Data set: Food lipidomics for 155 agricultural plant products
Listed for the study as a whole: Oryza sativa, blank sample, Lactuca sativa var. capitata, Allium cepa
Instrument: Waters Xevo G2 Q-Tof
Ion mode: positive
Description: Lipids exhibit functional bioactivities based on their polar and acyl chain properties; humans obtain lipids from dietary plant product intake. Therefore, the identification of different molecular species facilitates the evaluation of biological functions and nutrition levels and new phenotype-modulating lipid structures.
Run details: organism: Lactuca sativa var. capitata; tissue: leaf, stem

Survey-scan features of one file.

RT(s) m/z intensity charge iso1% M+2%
766 171.1453 2.8e2 - - -
766 158.1509 2.7e2 - - -
766 169.1270 3.2e2 - - -
766 715.5246 2.8e2 - - -
766 689.5085 3.2e2 - - -
767 575.5004 2.3e2 - - -
767 716.5148 3.8e2 - - -
767 715.4822 3.5e2 - - -
768 713.5007 6.7e2 - - -
769 167.0319 2.4e2 - - -
769 690.5145 6.6e2 - - -
769 714.5236 5.4e2 - - -
769 199.1697 2.3e2 - - -
770 714.4816 3.8e2 - - -
770 183.1449 3.5e2 - - -
770 715.5161 2.8e2 - - -
770 716.5028 2.5e2 - - -
770 690.5002 8.0e2 - - -
770 234.0564 3.3e2 - - -
770 171.1526 3.0e2 - - -
771 714.5047 6.6e2 - - -
772 170.1276 7.7e2 - - -
772 190.9587 7.1e2 - - -
772 234.0647 3.3e2 - - -
772 169.1341 5.9e2 - - -
772 688.4935 2.7e2 - - -
772 716.5231 2.3e2 - - -
773 391.2877 3.7e2 - - -
773 190.9612 7.4e2 - - -
773 183.1486 2.3e2 - - -
773 129.0995 4.2e2 - - -
773 144.9848 2.9e2 - - -
774 171.1285 3.3e2 - - -
774 691.5044 2.6e2 - - -
774 690.5165 7.5e2 - - -
776 690.5045 7.5e2 - - -
776 147.9328 1.1e3 - - -
776 714.5184 4.5e2 - - -
777 188.9592 9.4e2 - - -
777 171.1506 4.3e2 - - -
777 167.0126 2.6e2 - - -
777 200.0608 5.4e2 - - -
777 241.2032 2.7e2 - - -
778 715.5156 2.8e2 - - -
779 186.0449 6.0e2 - - -
779 712.5037 2.9e2 - - -
779 181.0307 2.7e2 - - -
780 200.0634 3.4e2 - - -
780 125.9849 3.1e2 - - -
780 241.2008 3.0e2 - - -
781 190.9584 1.1e3 - - -
781 171.1537 2.4e2 - - -
781 205.0753 3.7e2 - - -
781 167.0123 3.6e2 - - -
781 197.0009 3.2e2 - - -
781 125.9917 3.0e2 - - -
781 196.9939 3.1e2 - - -
782 188.9585 1.0e3 - - -
783 200.0585 5.2e2 - - -
783 140.0025 6.0e2 - - -
783 241.2102 2.6e2 - - -
784 391.2785 2.8e2 - - -
785 171.1464 2.8e2 - - -
785 159.0316 2.5e2 - - -
786 207.1630 2.3e2 - - -
786 167.0107 3.1e2 - - -
786 155.9710 2.9e2 - - -
786 170.1283 5.4e2 - - -
787 146.9820 9.5e2 - - -
787 205.0731 2.9e2 - - -
787 197.0026 8.4e2 - - -
787 169.1288 2.9e2 - - -
788 155.9758 2.8e2 - - -
789 170.1274 5.8e2 - - -
789 200.0570 3.1e2 - - -
790 182.9869 6.6e2 - - -
790 197.0055 3.8e2 - - -
790 155.9709 2.3e2 - - -
791 146.9820 1.1e3 - - -
791 129.1034 2.6e2 - - -
792 171.1442 3.6e2 - - -
792 170.1302 1.1e3 - - -
792 149.9312 8.2e2 - - -
793 258.1135 2.4e2 - - -
794 188.9593 8.8e2 - - -
794 155.9721 3.5e2 - - -
795 197.0011 6.1e2 - - -
795 118.0876 2.4e2 - - -
795 182.9834 4.0e2 - - -
795 139.0454 2.9e2 - - -
796 182.9876 3.6e2 - - -
796 118.0851 3.5e2 - - -
796 190.9586 7.9e2 - - -
796 105.9545 2.7e2 - - -
797 190.9613 8.6e2 - - -
797 103.9557 8.3e2 - - -
797 149.0230 2.3e2 - - -
798 170.1298 5.7e2 - - -
798 186.0409 2.5e2 - - -
799 129.1028 3.4e2 - - -
799 188.9575 9.2e2 - - -
800 147.9316 9.5e2 - - -
800 105.9572 2.4e2 - - -
800 167.0067 2.9e2 - - -
800 170.1242 5.3e2 - - -
801 140.0021 2.5e2 - - -
802 149.9324 6.6e2 - - -
802 391.2856 2.8e2 - - -
802 145.9826 2.5e2 - - -
803 103.9587 6.2e2 - - -
803 197.0031 6.0e2 - - -
804 147.9368 3.9e2 - - -
804 171.1515 3.1e2 - - -
805 155.9749 3.3e2 - - -
805 105.9536 2.6e2 - - -
806 170.1266 6.4e2 - - -
806 207.1629 3.2e2 - - -
806 182.9802 3.0e2 - - -
807 147.9315 9.4e2 - - -
807 190.9552 5.2e2 - - -
807 155.9713 3.0e2 - - -
808 190.9588 9.9e2 - - -
808 149.9361 3.0e2 - - -
808 118.0861 2.4e2 - - -
809 149.9259 4.2e2 - - -
809 170.1309 5.0e2 - - -
810 182.9809 3.3e2 - - -
810 177.0562 2.5e2 - - -
810 103.9568 4.8e2 - - -
810 241.2015 2.8e2 - - -
812 195.1233 3.7e2 - - -
812 169.1338 2.3e2 - - -
813 147.9333 8.6e2 - - -
814 188.9624 6.4e2 - - -
814 170.1328 3.8e2 - - -
814 182.9863 4.6e2 - - -
814 155.9759 4.1e2 - - -
815 207.1617 3.4e2 - - -
815 217.1009 2.4e2 - - -
816 149.9339 8.0e2 - - -
816 155.9735 7.8e2 - - -
816 207.1695 2.4e2 - - -
817 188.9583 6.0e2 - - -
818 182.9894 4.5e2 - - -
818 171.1497 4.3e2 - - -
818 170.1350 3.2e2 - - -
820 194.1227 3.2e2 - - -
821 129.1011 3.7e2 - - -
822 197.0074 4.1e2 - - -
823 170.1305 4.7e2 - - -
823 118.0917 2.7e2 - - -
824 188.9603 9.4e2 - - -
824 690.5030 3.6e2 - - -
824 182.9877 4.0e2 - - -
826 146.9728 4.8e2 - - -
826 155.9730 3.9e2 - - -
826 149.9334 6.9e2 - - -
827 241.2062 3.6e2 - - -
827 197.0026 6.6e2 - - -
827 147.9342 7.9e2 - - -
828 147.9309 5.8e2 - - -
828 103.9571 4.0e2 - - -
828 188.9669 3.7e2 - - -
828 190.9597 8.9e2 - - -
829 170.1348 4.6e2 - - -
829 103.9603 4.2e2 - - -
830 391.2784 2.4e2 - - -
830 171.1491 4.4e2 - - -
830 182.9962 2.9e2 - - -
831 170.1330 5.6e2 - - -
833 138.0749 3.8e2 - - -
834 105.9566 3.7e2 - - -
834 182.9874 3.0e2 - - -
834 182.9841 3.0e2 - - -
834 129.1017 2.6e2 - - -
835 146.9839 8.4e2 - - -
835 188.9531 6.4e2 - - -
836 170.1268 4.9e2 - - -
836 207.1586 2.4e2 - - -
837 155.9764 2.8e2 - - -
837 141.0921 2.4e2 - - -
837 171.1527 3.1e2 - - -
837 146.9819 9.8e2 - - -
838 149.9304 9.0e2 - - -
838 103.9535 3.1e2 - - -
839 147.9300 8.2e2 - - -
839 182.9873 2.6e2 - - -
839 103.9578 2.5e2 - - -
840 188.9589 8.5e2 - - -
840 197.0044 4.1e2 - - -
840 156.1142 2.8e2 - - -
841 215.0233 3.1e2 - - -
841 147.9327 9.6e2 - - -
842 103.9558 4.3e2 - - -
842 188.9623 6.0e2 - - -
843 197.0033 4.3e2 - - -
843 171.1484 3.5e2 - - -
843 190.9609 6.5e2 - - -
844 149.9328 9.0e2 - - -
844 196.9998 5.3e2 - - -
